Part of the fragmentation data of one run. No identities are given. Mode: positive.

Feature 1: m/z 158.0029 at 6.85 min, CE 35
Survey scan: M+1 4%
(60.986 80)
(75.935 56)
(78.997 421)
(97.007 999)
(106.992 226)
(120.023 60)
(125.002 259)

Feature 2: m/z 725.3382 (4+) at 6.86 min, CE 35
(120.080 543)
(247.111 999)
(334.143 156)
(457.716 157)
(878.745 138)
(879.413 141)
(884.749 266)
(885.082 277)
(885.417 224)
(885.752 153)

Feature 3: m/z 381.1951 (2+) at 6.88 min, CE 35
(70.065 659)
(72.081 283)
(86.096 180)
(120.080 930)
(155.081 228)
(166.086 303)
(201.123 999)
(229.118 443)
(269.124 279)
(270.108 135)

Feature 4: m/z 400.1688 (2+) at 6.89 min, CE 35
(120.080 668)
(224.615 72)
(233.620 220)
(246.118 63)
(282.128 143)
(318.121 106)
(326.634 226)
(342.655 217)
(343.156 66)
(400.168 999)

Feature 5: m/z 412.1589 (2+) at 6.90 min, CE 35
(88.039 120)
(120.080 999)
(178.291 120)
(201.123 134)
(336.634 125)
(380.150 216)
(380.649 95)
(388.658 59)
(389.156 718)
(389.657 274)

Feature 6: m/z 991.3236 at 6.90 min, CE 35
(110.071 38)
(120.080 88)
(457.715 40)
(856.806 31)
(857.007 33)
(857.207 34)
(985.462 47)
(985.714 41)
(989.036 33)
(991.325 999)

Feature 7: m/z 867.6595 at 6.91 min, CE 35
(120.080 401)
(663.810 159)
(664.062 150)
(749.606 145)
(856.804 180)
(857.003 230)
(857.204 250)
(857.404 206)
(865.531 153)
(867.657 999)

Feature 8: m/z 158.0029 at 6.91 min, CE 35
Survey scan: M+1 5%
(43.018 47)
(56.965 51)
(60.986 196)
(63.002 43)
(75.935 129)
(78.997 999)
(95.085 52)
(97.007 965)
(106.992 554)
(125.002 258)

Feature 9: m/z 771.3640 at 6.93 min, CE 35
(120.080 852)
(416.224 216)
(457.714 222)
(642.309 230)
(652.148 263)
(662.297 208)
(769.362 363)
(769.585 259)
(769.697 286)
(771.362 999)

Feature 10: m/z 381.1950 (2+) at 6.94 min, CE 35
(70.065 552)
(72.081 297)
(120.080 874)
(149.604 389)
(149.614 536)
(149.624 364)
(166.086 327)
(201.123 999)
(229.118 500)
(270.108 243)

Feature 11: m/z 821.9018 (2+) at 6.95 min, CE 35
(169.133 68)
(197.128 55)
(226.118 69)
(358.142 32)
(375.169 129)
(747.377 48)
(772.367 71)
(821.901 999)
(1169.564 31)
(1268.631 51)

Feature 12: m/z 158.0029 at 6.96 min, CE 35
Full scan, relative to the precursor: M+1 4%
(56.965 42)
(60.986 215)
(63.002 43)
(70.065 41)
(75.935 117)
(78.997 999)
(97.007 825)
(106.992 442)
(125.002 195)

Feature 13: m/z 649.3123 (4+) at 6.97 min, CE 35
(178.288 999)
(649.311 355)
(675.349 434)
(739.870 841)
(740.371 994)
(781.887 408)
(813.388 768)
(813.889 724)
(814.388 486)
(856.377 458)

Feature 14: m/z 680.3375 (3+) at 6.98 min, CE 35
(680.336 429)
(739.870 336)
(740.371 291)
(805.390 886)
(805.891 999)
(806.392 553)
(862.434 310)
(918.953 596)
(919.455 798)
(919.956 582)

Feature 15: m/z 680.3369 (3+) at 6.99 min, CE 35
(175.107 246)
(203.102 275)
(674.664 279)
(740.369 379)
(805.388 371)
(805.891 999)
(806.393 478)
(919.453 637)
(919.954 582)
(920.453 267)

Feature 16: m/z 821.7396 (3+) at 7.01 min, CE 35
(110.071 73)
(225.098 320)
(312.130 71)
(821.739 999)
(1020.503 89)
(1076.543 68)
(1077.042 70)
(1120.057 194)
(1120.560 285)
(1121.059 118)

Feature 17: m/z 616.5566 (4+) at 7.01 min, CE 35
(225.098 280)
(675.348 304)
(739.870 999)
(740.371 628)
(740.873 266)
(741.352 448)
(805.389 892)
(805.891 602)
(806.392 416)
(854.434 257)

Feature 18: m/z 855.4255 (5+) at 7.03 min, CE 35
(136.075 64)
(235.107 65)
(760.396 115)
(839.433 227)
(839.634 538)
(839.833 999)
(840.033 724)
(840.234 324)
(840.434 50)
(859.692 45)

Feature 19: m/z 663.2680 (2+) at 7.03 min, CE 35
(106.050 67)
(120.081 999)
(121.084 50)
(240.134 49)
(253.118 265)
(382.172 51)
(497.199 62)
(740.284 125)
(926.348 92)
(1073.415 53)

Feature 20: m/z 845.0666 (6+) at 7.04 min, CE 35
(120.080 745)
(221.128 667)
(803.545 856)
(803.713 748)
(877.410 804)
(877.660 750)
(964.054 856)
(964.253 999)
(964.454 670)
(1030.529 861)

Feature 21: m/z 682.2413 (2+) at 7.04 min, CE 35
(120.080 221)
(149.611 34)
(482.651 40)
(542.188 31)
(615.721 47)
(629.719 30)
(638.724 39)
(673.235 32)
(673.731 44)
(682.240 999)

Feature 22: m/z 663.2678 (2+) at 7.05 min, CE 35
(106.049 75)
(120.080 999)
(121.084 185)
(240.134 45)
(253.118 197)
(254.121 53)
(382.173 44)
(740.284 55)
(741.286 72)
(927.351 58)

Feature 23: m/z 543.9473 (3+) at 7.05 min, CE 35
(175.119 256)
(401.287 247)
(485.235 154)
(530.329 732)
(531.332 146)
(661.370 999)
(662.372 290)
(856.378 407)
(857.380 155)
(969.462 179)

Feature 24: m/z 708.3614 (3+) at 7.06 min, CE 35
(129.102 470)
(226.118 566)
(358.143 365)
(375.169 711)
(580.344 999)
(874.954 412)
(875.455 663)
(875.956 461)
(1169.564 427)
(1170.564 399)

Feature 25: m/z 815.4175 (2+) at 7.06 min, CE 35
(110.071 209)
(149.612 49)
(175.119 50)
(225.098 57)
(322.114 54)
(340.125 64)
(427.156 54)
(815.416 999)
(1090.591 62)
(1290.708 55)

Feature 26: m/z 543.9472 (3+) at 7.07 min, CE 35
(175.118 288)
(401.286 314)
(427.157 195)
(530.329 790)
(531.331 316)
(661.369 999)
(662.372 488)
(663.373 194)
(856.377 356)
(857.379 239)

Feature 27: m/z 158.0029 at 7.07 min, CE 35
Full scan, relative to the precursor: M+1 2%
(60.986 99)
(75.935 74)
(78.997 401)
(95.085 41)
(97.007 999)
(106.992 241)
(120.023 94)
(125.002 271)

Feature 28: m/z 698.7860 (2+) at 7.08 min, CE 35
(120.081 999)
(177.087 651)
(235.108 115)
(324.155 136)
(382.172 92)
(497.198 123)
(611.243 89)
(740.283 212)
(926.347 95)
(1073.413 98)

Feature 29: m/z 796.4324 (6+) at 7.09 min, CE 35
(243.133 312)
(314.171 314)
(399.259 133)
(427.254 156)
(796.431 179)
(870.267 251)
(870.466 658)
(870.667 999)
(870.867 651)
(871.068 502)

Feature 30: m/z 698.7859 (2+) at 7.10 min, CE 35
(120.081 999)
(121.084 166)
(177.087 655)
(235.108 108)
(240.134 94)
(324.155 111)
(497.198 97)
(611.245 103)
(740.283 132)
(741.286 143)

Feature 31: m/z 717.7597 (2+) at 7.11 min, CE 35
(120.080 140)
(469.663 29)
(482.651 23)
(542.188 22)
(615.722 22)
(673.733 22)
(682.240 49)
(682.742 29)
(709.249 31)
(717.759 999)

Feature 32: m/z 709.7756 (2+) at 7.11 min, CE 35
(120.081 999)
(177.087 476)
(665.252 117)
(700.770 121)
(701.267 114)
(709.770 721)
(948.326 133)
(1067.401 123)
(1095.395 199)
(1242.462 102)

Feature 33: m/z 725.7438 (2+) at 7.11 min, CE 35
(120.080 999)
(121.084 74)
(177.087 165)
(550.174 73)
(665.160 95)
(703.246 100)
(703.747 88)
(716.739 108)
(717.238 86)
(725.745 621)

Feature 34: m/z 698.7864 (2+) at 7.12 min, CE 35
(120.080 999)
(121.084 230)
(177.087 706)
(178.090 99)
(178.286 120)
(235.107 135)
(324.155 151)
(498.201 98)
(741.283 166)
(742.289 122)

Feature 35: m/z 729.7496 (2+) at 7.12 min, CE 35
(120.080 999)
(178.290 236)
(667.214 291)
(676.220 303)
(676.719 198)
(693.728 194)
(702.732 450)
(703.232 328)
(711.737 224)
(729.744 396)

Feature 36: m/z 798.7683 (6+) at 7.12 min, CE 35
(243.133 358)
(314.171 380)
(427.254 220)
(798.766 180)
(873.069 378)
(873.270 642)
(873.470 999)
(873.671 999)
(873.872 555)
(874.072 344)

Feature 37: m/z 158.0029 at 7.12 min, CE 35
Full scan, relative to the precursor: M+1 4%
(56.965 40)
(60.986 227)
(75.935 121)
(78.997 999)
(95.085 44)
(97.007 952)
(106.992 511)
(125.002 258)

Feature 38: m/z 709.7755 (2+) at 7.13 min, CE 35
(120.080 999)
(121.084 105)
(177.087 432)
(235.107 91)
(324.155 130)
(622.236 90)
(665.752 83)
(701.272 93)
(701.765 112)
(1096.400 133)

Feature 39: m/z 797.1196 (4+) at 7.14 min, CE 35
(133.061 531)
(136.075 396)
(792.865 178)
(964.116 301)
(964.450 515)
(964.784 249)
(1018.470 627)
(1018.804 999)
(1019.138 674)
(1019.472 176)

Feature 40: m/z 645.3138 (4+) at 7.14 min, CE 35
(675.350 351)
(675.851 265)
(739.871 927)
(740.372 734)
(740.874 357)
(805.391 999)
(805.893 848)
(806.393 503)
(856.379 364)
(969.462 238)

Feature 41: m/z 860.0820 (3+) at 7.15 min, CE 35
(110.071 209)
(340.125 69)
(860.084 999)
(1020.002 124)
(1020.503 137)
(1076.544 87)
(1077.045 108)
(1120.059 153)
(1120.561 205)
(1121.062 104)

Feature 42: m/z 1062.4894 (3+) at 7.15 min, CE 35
(110.071 164)
(225.098 57)
(340.124 77)
(427.157 60)
(1056.818 92)
(1057.151 98)
(1057.484 64)
(1062.489 999)
(1324.116 60)
(1424.170 55)

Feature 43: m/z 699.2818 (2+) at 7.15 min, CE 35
(120.081 999)
(177.087 790)
(207.113 84)
(235.108 134)
(240.134 145)
(324.156 191)
(497.200 83)
(741.273 175)
(927.340 92)
(1074.408 107)

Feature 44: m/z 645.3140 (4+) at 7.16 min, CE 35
(675.349 246)
(675.851 326)
(739.871 582)
(740.372 921)
(740.874 356)
(805.391 548)
(805.892 999)
(806.393 507)
(806.895 236)
(856.378 269)

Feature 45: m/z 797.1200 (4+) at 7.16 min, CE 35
(133.060 644)
(136.075 477)
(793.365 273)
(964.451 286)
(964.785 526)
(965.120 292)
(1018.805 438)
(1019.139 999)
(1019.475 616)
(1019.806 371)

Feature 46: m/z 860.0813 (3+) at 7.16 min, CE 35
(110.071 999)
(178.287 438)
(861.750 668)
(1020.502 334)
(1021.004 538)
(1021.502 294)
(1077.546 622)
(1078.044 274)
(1121.061 950)
(1121.563 627)

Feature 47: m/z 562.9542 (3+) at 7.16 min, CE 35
(427.156 195)
(458.308 415)
(485.235 227)
(587.350 978)
(588.353 247)
(718.391 999)
(719.395 291)
(856.378 513)
(857.380 199)
(969.461 300)

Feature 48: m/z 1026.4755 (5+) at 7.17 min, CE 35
(120.080 575)
(482.223 336)
(1022.672 410)
(1022.873 768)
(1023.073 999)
(1023.271 757)
(1023.472 485)
(1026.481 255)
(1130.267 254)
(1162.285 240)

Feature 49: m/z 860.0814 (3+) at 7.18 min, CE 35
(110.071 391)
(178.282 336)
(178.292 999)
(340.123 204)
(793.728 219)
(861.750 811)
(862.085 264)
(1021.505 394)
(1078.047 379)
(1121.565 381)

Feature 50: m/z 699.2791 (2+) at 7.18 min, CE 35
(120.080 999)
(121.084 148)
(149.602 201)
(149.612 315)
(149.622 254)
(149.631 147)
(177.087 855)
(235.107 135)
(324.155 157)
(742.272 171)

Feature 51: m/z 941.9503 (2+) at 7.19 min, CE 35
(149.603 370)
(149.614 537)
(149.624 382)
(149.633 241)
(247.103 201)
(933.440 281)
(933.934 221)
(941.950 999)
(1072.578 219)
(1322.628 207)

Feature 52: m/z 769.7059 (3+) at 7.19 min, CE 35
(133.061 546)
(225.098 999)
(247.104 558)
(764.033 494)
(908.455 591)
(951.971 445)
(1031.005 656)
(1031.507 591)
(1088.026 497)
(1088.525 674)

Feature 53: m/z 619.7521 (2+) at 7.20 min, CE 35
(120.080 999)
(121.084 50)
(166.086 586)
(177.102 62)
(240.134 68)
(313.154 56)
(382.172 44)
(497.198 66)
(740.283 113)
(926.344 56)

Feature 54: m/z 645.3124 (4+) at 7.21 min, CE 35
(120.080 390)
(178.287 589)
(675.348 335)
(739.870 909)
(740.370 782)
(740.871 328)
(805.389 790)
(805.890 999)
(806.390 473)
(856.378 446)

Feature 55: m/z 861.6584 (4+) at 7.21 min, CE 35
(120.080 999)
(149.614 206)
(265.154 407)
(795.872 175)
(884.743 154)
(998.804 165)
(1060.492 359)
(1060.826 769)
(1061.159 512)
(1061.492 287)

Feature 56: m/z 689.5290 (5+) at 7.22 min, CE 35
(120.080 999)
(149.601 135)
(149.611 216)
(149.621 175)
(149.631 107)
(265.154 133)
(457.714 156)
(662.296 122)
(807.380 125)
(1061.493 128)

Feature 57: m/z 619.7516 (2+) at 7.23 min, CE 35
(120.080 999)
(121.084 195)
(166.086 583)
(167.089 119)
(177.102 66)
(178.291 87)
(240.134 67)
(497.198 60)
(740.283 92)
(741.285 87)

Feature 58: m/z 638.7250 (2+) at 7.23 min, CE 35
(120.080 225)
(325.098 35)
(375.621 33)
(482.651 40)
(483.148 25)
(491.656 53)
(542.187 32)
(565.190 116)
(565.691 46)
(638.724 999)

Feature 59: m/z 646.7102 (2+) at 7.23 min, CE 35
(120.080 999)
(131.049 139)
(149.611 118)
(149.622 100)
(166.086 184)
(550.173 396)
(550.675 257)
(551.177 108)
(646.710 671)
(665.160 116)

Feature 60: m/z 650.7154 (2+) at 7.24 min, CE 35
(120.080 999)
(121.084 60)
(140.016 40)
(166.086 242)
(554.176 63)
(641.709 70)
(642.205 44)
(650.711 169)

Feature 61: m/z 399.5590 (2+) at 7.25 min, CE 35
(93.057 217)
(140.016 198)
(156.011 264)
(231.995 250)
(254.059 479)
(273.033 502)
(282.038 999)
(282.539 191)
(293.546 178)
(328.027 565)

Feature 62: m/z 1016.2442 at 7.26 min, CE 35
(140.017 999)
(224.232 518)
(254.059 566)
(276.042 508)
(298.023 582)
(567.349 469)
(736.581 488)
(818.574 447)
(887.609 451)
(993.280 453)

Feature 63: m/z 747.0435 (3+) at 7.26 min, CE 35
(173.128 999)
(741.039 421)
(741.373 584)
(747.043 584)
(805.391 799)
(805.892 627)
(918.954 440)
(969.979 394)
(1020.002 858)
(1020.503 972)

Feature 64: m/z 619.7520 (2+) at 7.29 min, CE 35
(120.080 999)
(149.591 61)
(149.600 116)
(149.610 193)
(149.621 161)
(149.631 86)
(166.086 597)
(177.102 56)
(240.134 59)
(332.128 64)

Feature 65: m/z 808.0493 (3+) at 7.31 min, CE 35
(110.071 746)
(133.061 819)
(247.104 847)
(802.377 677)
(965.971 827)
(966.472 969)
(1009.988 717)
(1088.521 641)
(1089.022 999)
(1146.042 885)

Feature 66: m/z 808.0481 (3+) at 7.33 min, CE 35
(110.071 591)
(133.060 670)
(247.103 625)
(802.712 562)
(803.042 774)
(966.971 927)
(1010.487 646)
(1089.521 999)
(1146.543 792)
(1147.040 659)

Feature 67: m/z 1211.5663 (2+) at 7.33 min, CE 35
(110.071 155)
(225.098 62)
(322.114 67)
(340.125 94)
(409.146 67)
(427.157 87)
(522.230 53)
(1203.058 68)
(1203.558 90)
(1211.569 999)

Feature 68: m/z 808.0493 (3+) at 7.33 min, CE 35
(110.071 492)
(133.060 517)
(247.104 728)
(803.045 527)
(967.470 999)
(1010.987 536)
(1054.499 486)
(1081.018 485)
(1090.023 733)
(1147.042 570)

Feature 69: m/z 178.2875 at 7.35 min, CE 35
(43.018 793)
(45.033 451)
(55.934 719)
(63.942 463)
(91.054 999)
(93.070 342)
(95.049 508)
(107.073 391)
(114.971 543)
(149.968 348)

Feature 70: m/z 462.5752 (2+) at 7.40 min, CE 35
(198.022 146)
(208.028 254)
(237.985 107)
(255.995 352)
(296.070 999)
(297.073 128)
(315.043 137)
(352.027 256)
(629.079 283)
(630.082 106)

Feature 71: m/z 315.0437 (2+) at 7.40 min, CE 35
(75.322 220)
(82.234 207)
(84.621 205)
(95.085 230)
(110.676 201)
(117.070 235)
(178.285 999)
(178.295 385)
(219.290 224)
(443.933 210)

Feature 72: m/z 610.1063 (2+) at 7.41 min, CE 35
(178.285 438)
(178.294 119)
(198.021 103)
(255.994 142)
(296.069 999)
(297.072 103)
(352.027 207)
(462.574 332)
(629.078 514)
(630.082 94)

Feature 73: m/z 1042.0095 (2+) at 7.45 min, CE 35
(138.054 245)
(173.128 354)
(178.289 199)
(201.123 129)
(204.086 140)
(247.103 154)
(967.423 135)
(1033.500 286)
(1033.999 237)
(1042.008 999)

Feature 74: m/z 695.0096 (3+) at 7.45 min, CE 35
(133.060 663)
(149.598 201)
(149.606 291)
(149.614 402)
(149.623 257)
(173.128 999)
(201.123 402)
(230.077 256)
(247.103 432)
(910.456 182)

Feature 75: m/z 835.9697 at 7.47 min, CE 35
(178.285 346)
(626.834 257)
(682.363 301)
(714.054 241)
(738.905 223)
(802.421 371)
(802.755 215)
(832.446 223)
(833.744 245)
(835.967 999)

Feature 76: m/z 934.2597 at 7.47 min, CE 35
(136.075 283)
(178.288 999)
(759.739 207)
(802.421 296)
(802.755 293)
(862.129 207)
(926.486 241)
(930.815 226)
(931.332 221)
(934.250 354)

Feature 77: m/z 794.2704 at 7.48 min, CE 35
(136.075 505)
(178.287 999)
(626.835 373)
(671.033 340)
(671.366 381)
(682.363 368)
(713.719 509)
(714.052 361)
(714.387 404)
(759.410 329)

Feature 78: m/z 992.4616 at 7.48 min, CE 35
(178.291 999)
(940.224 402)
(940.408 560)
(988.886 477)
(989.588 582)
(989.762 531)
(989.832 433)
(990.014 482)
(990.277 978)
(992.447 938)

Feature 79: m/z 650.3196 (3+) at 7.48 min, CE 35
(175.111 258)
(217.122 265)
(235.133 179)
(393.154 211)
(403.138 182)
(421.149 931)
(439.160 267)
(579.170 262)
(597.181 999)
(615.192 160)

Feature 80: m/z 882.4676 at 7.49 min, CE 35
(178.288 999)
(802.089 326)
(802.756 288)
(861.869 318)
(861.954 371)
(862.043 231)
(879.118 238)
(879.967 243)
(880.290 276)
(882.463 707)

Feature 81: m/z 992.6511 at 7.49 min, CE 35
(136.075 384)
(940.224 385)
(940.315 420)
(987.776 399)
(990.023 462)
(990.213 647)
(990.296 413)
(990.524 577)
(990.776 371)
(992.655 999)

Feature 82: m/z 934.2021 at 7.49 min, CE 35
(136.075 423)
(149.594 397)
(149.604 691)
(149.614 999)
(149.624 683)
(802.423 599)
(929.462 450)
(929.949 426)
(931.485 385)
(931.600 628)

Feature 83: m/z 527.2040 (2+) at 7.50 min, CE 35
(127.035 177)
(308.136 475)
(308.637 144)
(342.167 791)
(342.668 278)
(351.172 999)
(351.673 360)
(439.188 812)
(439.689 368)
(546.231 93)

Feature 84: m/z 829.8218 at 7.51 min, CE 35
(129.102 58)
(816.943 59)
(817.067 53)
(817.193 50)
(817.318 34)
(827.449 56)
(827.574 54)
(827.698 46)
(827.825 34)
(829.820 999)

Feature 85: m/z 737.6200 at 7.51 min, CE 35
(129.102 38)
(726.288 40)
(726.399 61)
(726.510 61)
(726.622 36)
(726.733 41)
(735.627 45)
(735.738 47)
(735.849 45)
(737.628 999)

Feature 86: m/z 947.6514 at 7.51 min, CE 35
(129.102 730)
(933.502 522)
(933.646 495)
(933.788 428)
(945.365 329)
(945.507 421)
(945.650 449)
(945.797 470)
(945.935 370)
(947.654 999)

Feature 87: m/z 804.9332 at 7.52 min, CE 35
(120.081 22)
(129.102 45)
(187.108 124)
(215.102 23)
(778.175 21)
(802.685 22)
(802.811 30)
(802.937 23)
(803.064 25)
(804.938 999)

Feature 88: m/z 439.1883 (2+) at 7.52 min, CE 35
(127.035 248)
(273.619 74)
(308.136 401)
(308.637 129)
(342.167 528)
(342.668 238)
(351.172 999)
(351.673 455)
(439.189 109)
(546.230 55)

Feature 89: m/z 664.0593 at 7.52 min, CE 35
(653.754 43)
(653.854 80)
(653.954 66)
(654.055 38)
(662.158 44)
(662.258 54)
(662.358 48)
(662.458 40)
(662.559 40)
(664.057 999)

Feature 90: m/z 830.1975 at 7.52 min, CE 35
(129.102 130)
(816.941 142)
(817.066 134)
(817.192 116)
(817.317 101)
(827.447 133)
(827.571 101)
(827.696 115)
(827.820 112)
(830.194 999)

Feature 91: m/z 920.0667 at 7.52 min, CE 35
(120.081 29)
(129.102 105)
(187.108 207)
(215.103 37)
(889.200 50)
(917.212 48)
(917.356 40)
(917.498 49)
(917.642 43)
(920.071 999)

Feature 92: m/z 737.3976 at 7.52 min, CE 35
(129.102 83)
(726.169 92)
(726.280 117)
(726.392 102)
(726.504 158)
(726.615 89)
(735.508 99)
(735.620 73)
(735.730 122)
(737.398 999)

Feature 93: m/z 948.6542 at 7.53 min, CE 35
(129.102 256)
(178.286 130)
(933.500 139)
(933.644 167)
(933.787 191)
(934.074 133)
(942.077 123)
(945.792 217)
(945.936 131)
(948.651 999)

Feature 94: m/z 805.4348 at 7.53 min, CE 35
(120.081 78)
(129.102 169)
(149.612 55)
(187.108 427)
(215.102 79)
(778.299 65)
(802.686 101)
(802.935 109)
(803.437 55)
(805.438 999)

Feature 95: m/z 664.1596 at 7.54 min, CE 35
(129.102 45)
(178.285 70)
(653.652 48)
(653.853 88)
(662.158 95)
(662.255 60)
(662.356 92)
(662.457 71)
(662.656 42)
(664.158 999)

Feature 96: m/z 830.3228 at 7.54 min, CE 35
(129.102 227)
(817.065 210)
(817.189 333)
(817.317 98)
(824.190 106)
(827.568 162)
(827.694 295)
(827.821 133)
(827.942 153)
(830.321 999)

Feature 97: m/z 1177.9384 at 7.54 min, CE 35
(126.055 215)
(186.076 292)
(204.086 364)
(274.092 999)
(292.102 361)
(1097.592 276)
(1121.919 274)
(1122.045 329)
(1122.171 252)
(1142.302 261)

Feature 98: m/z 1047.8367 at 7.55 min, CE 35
(126.055 227)
(138.055 165)
(161.092 162)
(186.076 289)
(204.086 449)
(217.082 195)
(274.092 999)
(292.102 376)
(997.485 160)
(1047.835 185)

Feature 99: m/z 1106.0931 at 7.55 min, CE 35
(129.102 82)
(178.284 91)
(178.294 80)
(1069.577 45)
(1088.418 73)
(1088.593 44)
(1088.754 61)
(1088.915 52)
(1103.089 55)
(1106.091 999)

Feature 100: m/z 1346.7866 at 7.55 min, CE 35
(186.076 221)
(204.086 238)
(274.092 572)
(1097.594 286)
(1282.050 215)
(1282.195 221)
(1305.056 289)
(1305.202 363)
(1305.346 217)
(1346.785 999)

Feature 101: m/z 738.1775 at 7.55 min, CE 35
(129.102 212)
(178.288 295)
(726.280 227)
(726.502 465)
(726.615 270)
(726.726 224)
(735.729 226)
(735.843 188)
(735.952 203)
(738.176 999)

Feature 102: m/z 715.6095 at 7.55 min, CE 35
(129.102 43)
(149.603 34)
(149.613 48)
(149.623 39)
(187.107 183)
(713.611 34)
(713.719 42)
(713.828 42)
(713.936 32)
(715.608 999)

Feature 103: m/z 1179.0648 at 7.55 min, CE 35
(186.076 250)
(204.086 438)
(274.092 999)
(292.102 387)
(1097.592 284)
(1121.794 266)
(1121.919 292)
(1122.045 369)
(1142.174 271)
(1179.066 318)

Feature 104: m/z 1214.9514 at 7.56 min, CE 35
(186.076 175)
(204.087 243)
(274.092 999)
(292.103 335)
(1097.596 184)
(1178.438 205)
(1178.567 273)
(1178.690 195)
(1178.816 238)
(1214.951 417)

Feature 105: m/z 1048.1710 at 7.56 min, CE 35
(126.055 246)
(138.055 161)
(144.065 170)
(178.287 262)
(186.076 248)
(204.086 441)
(217.082 202)
(274.092 999)
(292.103 414)
(997.598 155)

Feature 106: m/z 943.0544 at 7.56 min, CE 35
(126.055 267)
(138.055 151)
(144.065 150)
(161.092 307)
(178.292 307)
(186.076 311)
(204.086 489)
(217.082 234)
(274.092 999)
(292.103 344)

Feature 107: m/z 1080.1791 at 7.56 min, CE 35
(126.055 155)
(167.034 118)
(186.076 137)
(197.044 96)
(204.087 224)
(217.082 126)
(274.092 999)
(275.096 115)
(292.103 340)
(1080.182 153)

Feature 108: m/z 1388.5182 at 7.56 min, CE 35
(274.092 775)
(292.103 251)
(1097.594 282)
(1346.497 369)
(1346.642 591)
(1346.786 460)
(1346.931 577)
(1347.074 413)
(1347.220 293)
(1388.516 999)

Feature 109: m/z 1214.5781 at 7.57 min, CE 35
(126.055 174)
(204.086 253)
(274.092 999)
(292.102 310)
(1097.593 210)
(1121.793 178)
(1178.311 256)
(1178.438 279)
(1178.562 274)
(1178.689 279)

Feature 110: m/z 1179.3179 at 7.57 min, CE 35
(126.054 217)
(186.076 351)
(204.086 457)
(274.091 999)
(292.102 497)
(1097.593 248)
(1122.041 248)
(1122.172 512)
(1122.416 261)
(1142.299 413)

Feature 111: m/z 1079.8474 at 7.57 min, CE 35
(126.055 150)
(167.033 103)
(178.288 314)
(186.076 156)
(204.086 237)
(217.082 113)
(274.092 999)
(275.095 120)
(292.103 352)
(1079.848 140)

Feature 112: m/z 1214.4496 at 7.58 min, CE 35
(178.286 372)
(204.086 260)
(274.092 999)
(292.103 360)
(1097.596 215)
(1121.799 191)
(1178.186 204)
(1178.315 215)
(1178.440 298)
(1178.695 297)

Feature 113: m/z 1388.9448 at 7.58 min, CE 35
(204.086 372)
(274.092 999)
(292.103 322)
(1097.596 344)
(1346.785 737)
(1346.931 792)
(1347.078 753)
(1347.221 315)
(1347.363 351)
(1388.952 738)

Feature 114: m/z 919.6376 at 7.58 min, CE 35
(129.102 85)
(178.288 199)
(187.107 189)
(215.102 53)
(889.057 44)
(889.194 54)
(917.206 42)
(917.346 79)
(917.636 52)
(919.636 999)

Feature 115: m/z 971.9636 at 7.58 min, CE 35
(126.055 121)
(161.092 113)
(167.034 109)
(178.286 339)
(186.076 113)
(204.086 224)
(217.082 106)
(274.092 999)
(275.095 111)
(292.103 324)

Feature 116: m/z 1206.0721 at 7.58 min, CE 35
(126.054 211)
(138.055 200)
(149.612 264)
(149.623 196)
(204.086 288)
(274.092 999)
(292.102 290)
(1026.556 281)
(1169.809 387)
(1170.057 251)

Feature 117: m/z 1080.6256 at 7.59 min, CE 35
(126.055 131)
(178.288 479)
(186.076 152)
(197.044 131)
(204.086 263)
(217.081 114)
(274.092 999)
(275.095 135)
(292.103 331)
(1047.723 130)

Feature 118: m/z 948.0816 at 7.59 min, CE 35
(129.102 100)
(933.501 75)
(933.790 64)
(933.932 59)
(941.792 49)
(945.507 62)
(945.647 69)
(945.790 66)
(946.079 60)
(948.079 999)

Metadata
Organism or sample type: Homo sapiens
Mass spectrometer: Thermo Orbitrap Fusion Lumos Tribrid
Study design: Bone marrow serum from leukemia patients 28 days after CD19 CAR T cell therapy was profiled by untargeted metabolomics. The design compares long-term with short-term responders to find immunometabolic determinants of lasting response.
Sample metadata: time: day 28 after CAR T infusion; method: reversed-phase positive; clinical group: leukemia, long-term responder to CD19 CAR T therapy; treatment: CD19 CAR T cell therapy; material: bone marrow serum
Title: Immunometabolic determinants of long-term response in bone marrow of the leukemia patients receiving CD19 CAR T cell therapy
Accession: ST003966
